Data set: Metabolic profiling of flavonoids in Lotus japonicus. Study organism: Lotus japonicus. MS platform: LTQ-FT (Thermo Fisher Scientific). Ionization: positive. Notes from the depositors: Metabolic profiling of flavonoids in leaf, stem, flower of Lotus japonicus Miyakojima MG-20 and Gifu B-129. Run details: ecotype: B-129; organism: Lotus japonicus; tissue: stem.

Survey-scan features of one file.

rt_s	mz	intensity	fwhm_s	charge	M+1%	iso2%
1910	814.9875	5.9e4	15	1	27	-
1911	449.1079	1.9e5	12	1	24	-
1911	773.2133	4.8e4	9	1	35	-
1911	818.9818	3.7e4	13	1	34	-
1911	611.1598	7.0e6	11	1	23	4
1911	305.5804	7.4e5	11	1	2	-
1911	305.5776	2.3e5	12	2	59	-
1911	612.1510	2.0e5	12	-	-	-
1911	203.7201	1.8e5	10	3	19	-
1911	1221.3134	1.0e5	13	1	51	-
1911	306.0799	7.1e4	12	2	22	-
1912	203.7218	1.3e5	8	3	26	-
1914	641.1712	5.0e4	10	1	31	-
1914	1243.2948	2.4e5	16	1	65	27
1914	935.2106	3.8e4	15	-	-	-
1917	633.1425	1.7e5	20	1	30	-
1917	630.1341	4.6e4	17	2	47	-
1920	799.2290	7.8e4	8	1	40	10
1929	557.1973	5.2e4	9	1	33	-
1934	757.2179	5.4e4	9	1	41	9
1942	480.1684	1.3e5	10	1	26	3
1947	810.9158	8.7e4	122	-	-	-
1954	488.0878	4.1e4	17	1	10	-
1955	952.1825	1.9e5	13	-	-	-
1956	951.1474	4.7e4	13	1	44	-
1957	465.1023	2.6e6	11	1	20	2
1957	232.5513	2.8e5	11	-	-	-
1957	303.0498	1.3e5	11	1	20	-
1957	232.5498	1.2e5	10	2	27	-
1957	1089.2701	8.3e4	10	1	59	16
1959	983.1163	8.9e4	13	-	-	-
1959	666.2324	7.5e4	11	1	37	-
1959	465.0904	5.2e4	11	1	25	13
1959	948.1707	4.9e4	11	1	47	-
1960	951.1791	4.0e5	13	-	-	-
1960	716.1235	6.4e4	13	2	68	-
1960	953.1851	5.9e4	13	-	-	-
1960	991.1108	5.6e4	13	1	60	49
1962	487.0845	1.7e5	18	-	-	-
1962	984.1197	4.2e4	12	-	-	-
1968	937.1638	6.8e4	8	1	48	11
1969	451.0797	8.4e4	6	1	22	-
1971	451.0868	6.6e5	10	1	21	2
1971	923.1479	1.1e5	9	1	46	14
1971	225.5435	5.1e4	10	2	15	-
1971	319.0447	4.5e4	12	1	17	-
1972	473.0688	6.5e4	13	-	-	-
1975	627.1552	1.3e5	12	1	28	6
1981	655.1866	8.0e4	7	1	30	6
1982	603.1320	4.1e4	9	1	29	-
1986	449.1079	5.6e4	10	1	24	-
1987	581.1499	1.2e6	12	1	26	4
1987	290.5754	1.0e5	10	2	18	-
1987	1197.2898	1.0e5	15	1	60	28
1987	727.2083	5.7e4	9	1	29	-
1987	680.2484	5.4e4	10	1	32	-
1987	290.5734	4.9e4	10	2	31	-
1988	595.1651	6.2e6	11	1	23	4
1988	297.5830	6.4e5	9	2	20	-
1988	433.1130	1.6e5	11	1	24	-
1988	814.9876	6.3e4	14	1	32	96
1988	1175.3079	3.7e4	12	1	55	25
1989	297.5803	1.9e5	11	2	31	-
1992	1211.3053	2.5e5	13	1	58	24
1993	697.1610	3.9e4	9	1	38	-
1994	617.1477	2.0e5	16	1	29	6
1994	644.2595	4.5e4	8	1	35	-
2012	627.1552	1.2e5	8	1	24	6
2016	716.6252	4.1e4	15	1	18	-
2016	983.1164	1.0e5	14	1	46	18
2016	951.1474	4.3e4	16	1	49	21
2018	303.0497	1.5e5	7	1	17	-
2018	465.1023	3.7e6	11	1	19	2
2018	232.5514	4.1e5	10	1	1	-
2018	232.5498	1.7e5	10	2	28	-
2018	466.0985	9.1e4	8	1	10	16
2022	951.1792	3.8e5	15	1	50	14
2022	948.1707	7.1e4	12	2	88	-
2023	487.0845	1.4e5	18	1	27	-
2023	991.1107	7.3e4	14	1	49	-
2023	716.1235	6.2e4	14	1	31	-
2029	1081.2418	1.1e5	4	1	45	19
2029	625.1761	7.1e4	8	1	36	-
2033	814.9877	6.2e4	17	1	37	-
2036	433.1064	3.7e4	12	-	-	-
2037	595.1649	1.2e7	12	1	23	4
2037	297.5829	1.2e6	12	2	20	-
2037	297.5802	3.5e5	13	2	32	-
2037	433.1130	2.9e5	12	1	22	-
2037	641.1713	2.0e5	12	1	30	6
2037	757.2185	9.1e4	11	1	36	10
2041	816.9848	6.3e4	17	-	-	-
2041	818.9817	3.9e4	17	-	-	-
2041	1208.2971	3.9e4	7	2	119	-
2042	1211.3052	3.4e5	17	1	60	22
2042	911.2178	6.1e4	8	2	91	-
2042	1251.2371	3.8e4	9	1	55	63
2043	617.1476	2.0e5	21	1	29	4
2043	614.1391	3.9e4	10	2	63	-
2059	625.1763	3.6e5	7	1	28	5
2059	911.2181	3.9e4	13	2	83	-
2060	595.1651	5.6e6	11	1	25	4
2060	297.5830	5.5e5	11	2	23	-
2060	596.1568	1.6e5	12	-	-	-
2060	298.0832	5.5e4	12	2	23	-
2060	449.1007	5.3e4	5	1	28	15
2061	1189.3236	1.1e5	13	1	61	26
2061	742.2269	9.0e4	10	1	27	5
2063	887.2814	4.3e4	9	1	51	12
2064	595.1540	5.0e5	12	-	-	-
2064	449.1078	4.1e5	12	1	22	-
2064	741.2235	2.5e5	10	-	-	-
2064	297.5803	1.8e5	12	1	4	-
2064	1211.3051	1.3e5	13	1	59	-
2064	449.1009	5.5e4	7	1	27	-
2070	1097.2368	4.5e4	8	1	50	18
2073	481.0974	4.1e5	10	1	21	2
2073	503.0794	6.5e4	10	1	19	-
2073	481.0894	5.2e4	10	-	-	-
2074	983.1688	5.5e4	8	1	43	15
2082	435.0921	5.8e4	10	1	20	-
2085	565.1439	2.2e5	10	1	30	-
2086	1151.2834	2.1e5	9	1	59	22
2086	433.1128	8.8e4	11	1	21	-
2086	282.5753	8.7e4	9	2	49	-
2087	565.1546	2.3e6	9	1	24	3
2087	587.1368	1.4e5	12	1	29	-
2088	282.5776	2.4e5	9	2	18	-
2100	611.1602	5.7e5	10	1	29	5
2100	305.5805	4.5e4	9	2	24	-
2100	449.1077	3.8e4	9	1	22	-
2101	633.1422	1.4e5	11	1	29	4
2110	297.0966	6.1e4	5	-	-	-
2111	741.2231	2.8e5	9	1	37	9
2111	763.2050	6.8e4	9	1	34	-
2113	810.4140	1.2e5	134	-	-	-
2114	297.0967	6.7e4	7	1	16	-
2115	612.1595	4.5e4	17	2	56	-
2116	810.9157	9.4e4	134	-	-	-
2119	765.2231	1.0e5	10	1	37	8
2120	800.2601	7.9e4	10	1	41	12
2120	350.1444	5.7e4	11	1	16	-
2120	805.2155	4.9e4	10	1	33	-
2122	565.1549	7.8e4	9	1	25	4
2123	655.0996	4.5e4	18	1	26	56
2123	927.2222	4.1e4	18	-	-	-
2123	615.1682	4.0e4	12	1	33	-
2124	609.2803	1.6e5	139	1	36	-
2124	647.1058	4.7e4	19	1	29	14
2130	621.1788	1.5e5	10	1	28	-
2131	1219.3672	4.6e4	8	1	64	30
2132	581.1863	1.0e5	9	1	28	5
2133	599.1966	1.3e6	9	1	27	4
2133	299.5987	1.2e5	9	2	21	-
2133	299.5961	5.0e4	9	2	50	-
2138	503.1910	2.8e5	11	1	29	3
2138	538.2281	1.9e5	10	1	31	5
2138	543.1835	7.9e4	10	1	27	5
2138	503.1822	3.7e4	11	1	29	-
2139	1063.3769	4.3e4	8	1	65	25
2141	681.1657	2.4e5	10	1	33	7
2145	1123.6764	1.5e5	166	-	-	-
2145	376.0380	3.8e4	118	-	-	-
2145	487.2148	3.8e4	9	1	21	-
2146	374.1444	5.0e4	11	1	21	-
2148	1124.6797	9.8e4	165	-	-	-
2160	827.2598	1.1e5	9	1	40	11
2160	849.2415	3.8e4	10	1	35	9
2167	857.2699	5.0e4	11	1	39	13
2181	811.4173	4.3e4	132	-	-	-
2185	327.1073	5.9e4	11	1	15	-
2193	333.0589	5.0e4	8	-	-	-
2196	761.1393	4.2e4	6	2	76	-
2196	1043.1373	3.9e4	6	1	48	-
2197	1011.2001	3.3e5	7	1	49	14
2197	517.0951	2.0e5	10	1	23	2
2197	247.5567	1.8e5	8	-	-	-
2197	333.0604	1.1e5	8	1	22	-
2197	247.5549	8.4e4	8	2	30	-
2198	495.1130	1.8e6	8	1	22	2
2200	1095.2581	8.2e4	6	1	65	22
2201	814.9875	6.1e4	25	-	-	-
2201	641.1713	5.7e4	5	1	28	-
2201	816.9846	5.8e4	24	-	-	-
2203	376.0380	3.8e4	36	-	-	-
2203	1017.3443	3.7e4	9	1	46	-
2204	433.1129	7.5e5	12	1	20	2
2204	601.1527	8.6e4	13	1	29	-
2204	871.2863	8.1e4	10	1	47	16
2204	216.5564	4.6e4	12	2	14	-
2205	579.1700	1.0e7	11	1	22	3
2205	289.5854	1.1e6	10	2	18	-
2205	725.2287	3.7e5	12	1	35	10
2205	289.5829	3.3e5	13	2	60	-
2205	580.1627	2.8e5	12	-	-	-
2205	1179.3157	1.3e5	12	1	61	23
2205	290.0851	9.6e4	9	2	19	-
2205	1157.3336	5.2e4	11	1	61	17
2206	216.5569	4.0e4	6	2	21	-
2208	378.0350	3.8e4	286	-	-	-
